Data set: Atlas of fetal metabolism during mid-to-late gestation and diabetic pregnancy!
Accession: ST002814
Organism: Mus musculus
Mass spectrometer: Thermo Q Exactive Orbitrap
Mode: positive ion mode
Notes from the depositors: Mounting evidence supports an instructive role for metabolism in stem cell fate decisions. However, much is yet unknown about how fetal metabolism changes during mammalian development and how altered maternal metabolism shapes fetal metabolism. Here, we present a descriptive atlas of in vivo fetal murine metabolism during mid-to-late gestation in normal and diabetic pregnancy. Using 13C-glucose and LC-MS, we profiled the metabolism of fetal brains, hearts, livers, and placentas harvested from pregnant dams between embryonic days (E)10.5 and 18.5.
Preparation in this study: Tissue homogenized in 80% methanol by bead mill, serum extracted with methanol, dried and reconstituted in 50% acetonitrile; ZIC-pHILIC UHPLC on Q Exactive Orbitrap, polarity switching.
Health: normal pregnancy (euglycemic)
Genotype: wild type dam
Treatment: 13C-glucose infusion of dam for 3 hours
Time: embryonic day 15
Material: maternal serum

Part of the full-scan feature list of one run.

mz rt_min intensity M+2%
116.084 10.88 1.5e4 -
385.135 10.88 1.2e4 -
449.144 10.88 1.0e4 -
349.112 10.88 9.8e3 -
266.159 10.88 9.8e3 -
116.066 10.88 9.5e3 -
275.027 10.88 8.8e3 -
136.075 10.88 7.8e3 -
133.092 10.93 3.4e4 -
177.061 10.93 1.4e4 -
429.023 10.99 1.8e4 -
135.080 10.99 5.8e3 -
236.997 11.04 8.0e4 -
315.136 11.04 2.9e4 -
314.927 11.04 2.6e4 -
315.149 11.04 8.8e3 -
218.149 11.04 8.4e3 -
189.148 11.04 7.3e3 -
365.206 11.04 7.1e3 -
240.008 11.04 6.5e3 -
122.060 11.04 5.7e3 -
146.117 11.04 5.5e3 -
127.112 11.04 5.2e3 -
189.134 11.10 2.6e5 -
315.227 11.10 3.4e4 -
315.014 11.10 2.8e4 -
161.181 11.10 2.3e4 -
529.087 11.10 1.5e4 -
252.971 11.10 1.4e4 -
293.058 11.10 1.2e4 -
339.036 11.10 1.2e4 -
264.053 11.10 1.2e4 -
117.102 11.10 6.9e3 -
332.184 11.10 6.3e3 -
292.966 11.16 5.0e4 -
161.105 11.16 3.8e4 -
629.151 11.16 2.5e4 -
332.055 11.16 2.5e4 -
161.120 11.16 2.3e4 -
157.170 11.16 1.8e4 -
526.166 11.16 1.7e4 -
353.034 11.16 1.7e4 -
161.157 11.16 1.1e4 -
78.769 11.16 1.0e4 -
186.106 11.16 7.2e3 -
194.138 11.16 7.1e3 -
153.091 11.16 6.0e3 -
198.112 11.16 5.7e3 -
337.060 11.21 8.8e4 -
308.090 11.21 8.3e4 -
453.217 11.21 7.3e4 -
372.215 11.21 6.5e4 -
315.059 11.21 3.2e4 -
281.077 11.21 3.2e4 -
162.125 11.21 2.8e4 -
144.102 11.21 2.8e4 -
375.136 11.21 2.3e4 -
205.118 11.21 1.9e4 -
435.038 11.21 1.5e4 -
393.056 11.21 1.5e4 -
333.050 11.21 1.4e4 -
188.139 11.21 1.0e4 -
174.127 11.21 8.3e3 -
310.096 11.21 7.5e3 -
201.159 11.21 6.9e3 -
183.101 11.21 6.3e3 -
180.101 11.21 5.6e3 -
165.113 11.21 5.5e3 -
253.179 11.21 5.1e3 -
183.110 11.27 9.9e4 -
281.086 11.27 2.4e4 -
205.092 11.27 2.3e4 -
161.135 11.27 2.1e4 -
161.122 11.27 1.7e4 -
359.042 11.27 1.3e4 -
410.030 11.27 1.0e4 -
116.107 11.27 9.9e3 -
330.072 11.27 7.9e3 -
161.144 11.27 7.5e3 -
342.169 11.27 7.2e3 -
212.108 11.27 6.6e3 -
303.058 11.27 5.6e3 -
139.050 11.27 5.5e3 -
161.106 11.32 2.9e4 -
161.073 11.32 1.8e4 -
334.974 11.32 7.8e3 -
303.068 11.32 7.3e3 -
207.124 11.32 5.9e3 -
250.037 11.38 7.6e4 10
238.001 11.38 2.4e4 -
81.017 11.38 5.9e3 -
275.037 11.38 4.5e3 -
276.920 11.38 4.4e3 -
164.920 11.43 1.9e4 -
272.019 11.43 1.6e4 -
239.004 11.43 1.6e4 -
236.072 11.43 1.0e4 -
319.160 11.43 8.2e3 -
197.016 11.43 7.9e3 -
183.965 11.43 7.8e3 -
262.896 11.43 6.2e3 -
133.103 11.43 5.9e3 -
160.108 11.43 4.3e3 -
216.123 11.43 3.6e3 -
164.930 11.49 3.2e4 -
238.091 11.49 1.9e4 -
258.979 11.49 1.2e4 -
391.959 11.49 9.5e3 -
262.906 11.49 7.1e3 -
180.903 11.49 6.5e3 -
354.025 11.49 5.0e3 -
180.894 11.49 4.8e3 -
142.948 11.55 9.4e4 -
128.953 11.55 3.7e4 -
220.925 11.55 2.3e4 -
144.927 11.55 1.8e4 -
166.014 11.55 1.5e4 -
158.922 11.55 1.2e4 -
256.058 11.55 1.1e4 -
168.946 11.55 1.1e4 -
297.960 11.55 1.0e4 -
396.915 11.55 9.6e3 -
240.924 11.55 9.0e3 -
380.893 11.55 8.9e3 -
154.049 11.55 7.2e3 -
400.886 11.55 7.2e3 -
318.938 11.55 6.3e3 -
300.891 11.55 5.9e3 -
284.196 11.61 6.1e4 -
261.120 11.61 1.2e4 -
302.916 11.61 9.5e3 -
313.982 11.61 8.6e3 -
216.170 11.61 7.7e3 -
322.909 11.61 7.4e3 -
324.898 11.61 5.7e3 -
117.139 11.61 4.9e3 -
428.274 11.67 1.5e4 -
339.263 11.67 7.2e3 -
257.152 11.72 1.3e5 4
325.159 11.72 2.3e4 -
311.034 11.72 1.2e4 -
147.086 11.79 9.9e4 -
267.071 11.79 7.3e4 -
289.052 11.79 4.4e4 -
260.171 11.79 3.3e4 -
383.102 11.79 2.4e4 -
345.047 11.79 2.2e4 -
402.163 11.79 2.1e4 -
246.180 11.85 1.2e5 -
361.120 11.85 8.3e4 -
279.202 11.85 5.2e4 -
130.125 11.85 4.7e4 -
148.162 11.85 4.7e4 -
362.124 11.85 3.5e4 -
204.134 11.85 2.8e4 -
74.023 11.85 2.6e4 -
293.348 11.85 2.3e4 -
169.152 11.85 2.2e4 -
363.127 11.85 2.0e4 -
529.207 11.85 1.2e4 -
191.076 11.90 3.6e5 -
129.102 11.90 2.9e5 -
185.068 11.90 2.4e5 10
337.181 11.90 2.3e5 -
130.069 11.90 7.7e4 -
130.047 11.90 7.4e4 -
130.101 11.90 6.0e4 -
207.050 11.90 4.8e4 -
112.076 11.90 4.7e4 -
435.158 11.90 4.4e4 -
130.091 11.90 4.2e4 -
483.286 11.90 4.1e4 -
317.217 11.90 2.8e4 -
527.249 11.90 2.3e4 -
555.133 11.90 2.2e4 -
413.176 11.90 2.1e4 -
561.256 11.90 2.1e4 -
331.173 11.90 2.0e4 -
319.213 11.90 1.7e4 -
457.139 11.90 1.7e4 -
353.155 11.90 1.6e4 -
351.044 11.90 1.3e4 -
283.035 11.90 1.1e4 -
391.184 11.96 2.4e5 -
147.098 11.96 1.4e5 -
147.102 11.96 1.3e5 -
413.164 11.96 8.6e4 -
359.163 11.96 8.0e4 -
609.385 11.96 4.1e4 -
293.161 11.96 3.7e4 -
447.032 11.96 3.2e4 -
463.280 11.96 2.9e4 -
131.083 11.96 2.6e4 -
293.200 11.96 2.4e4 -
631.366 11.96 2.3e4 -
169.036 11.96 2.3e4 -
505.268 11.96 2.1e4 -
151.096 11.96 2.1e4 -
101.107 11.96 1.8e4 -
501.164 11.96 1.4e4 -
